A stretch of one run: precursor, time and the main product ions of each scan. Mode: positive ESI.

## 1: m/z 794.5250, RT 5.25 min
strong (>30%): 794.5203
medium (5-30%): 184.0729 185.0764 599.4919 735.4493
weak (<5%): 186.0760 508.3075 611.4714 736.5677 777.5427

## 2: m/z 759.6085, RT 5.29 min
strong (>30%): 701.5564
medium (5-30%): 184.0731 759.6005
weak (<5%): 683.5457

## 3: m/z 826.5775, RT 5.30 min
strong (>30%): 826.5800
medium (5-30%): 184.0728 808.5821
weak (<5%): 601.5158 625.5155 626.5186 643.4661 767.4547 806.5452 809.5457

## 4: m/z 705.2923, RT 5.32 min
strong (>30%): 184.0729 185.0768 186.0780
medium (5-30%): 187.0801 648.4924 701.5565 702.5643
weak (<5%): 125.0019 549.4913 687.5502

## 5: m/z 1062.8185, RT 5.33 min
strong (>30%): 701.5566 723.5380 1062.8158
medium (5-30%): 184.0734 540.4731 664.4658 702.5630 724.5446
weak (<5%): 665.4612 1045.6469

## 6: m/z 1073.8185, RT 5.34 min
strong (>30%): 723.5376 1073.8109
medium (5-30%): 540.4705 664.4625 724.5421
weak (<5%): 665.4699 721.2297 831.5527

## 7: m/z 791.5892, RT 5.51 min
strong (>30%): 602.5190
medium (5-30%): 184.0743 601.5127 650.5195 704.5198 774.5314
weak (<5%): 606.5534 622.4940 733.5668 773.5371

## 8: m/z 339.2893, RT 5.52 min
strong (>30%): 339.2896
medium (5-30%): 98.9779 102.1294 158.9964 256.1378 256.9647 279.0583
weak (<5%): 85.0436 213.1194 322.1801

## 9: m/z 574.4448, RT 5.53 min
strong (>30%): 229.1785 539.4073 574.4444
medium (5-30%): 293.2247 311.2381 385.2699 490.4020 557.4209
weak (<5%): 155.1445 173.1516

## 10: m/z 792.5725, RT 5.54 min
strong (>30%): 339.2892 792.5809
medium (5-30%): 184.0734 775.5406
weak (<5%): 337.2746 341.3020 603.5292 649.5145 734.5637 757.5346

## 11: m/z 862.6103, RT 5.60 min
strong (>30%): 804.5508 862.6119
medium (5-30%): 184.0736 264.2678 520.5073 682.5605 844.6100
weak (<5%): 502.4984 538.5180 700.5713

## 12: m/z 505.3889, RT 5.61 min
strong (>30%): 505.3884
weak (<5%): 59.0682 70.0685 149.0155

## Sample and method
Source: Mus musculus
Health: diabetic
Material: kidney
Genotype: db/db
Enos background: +/+
Study: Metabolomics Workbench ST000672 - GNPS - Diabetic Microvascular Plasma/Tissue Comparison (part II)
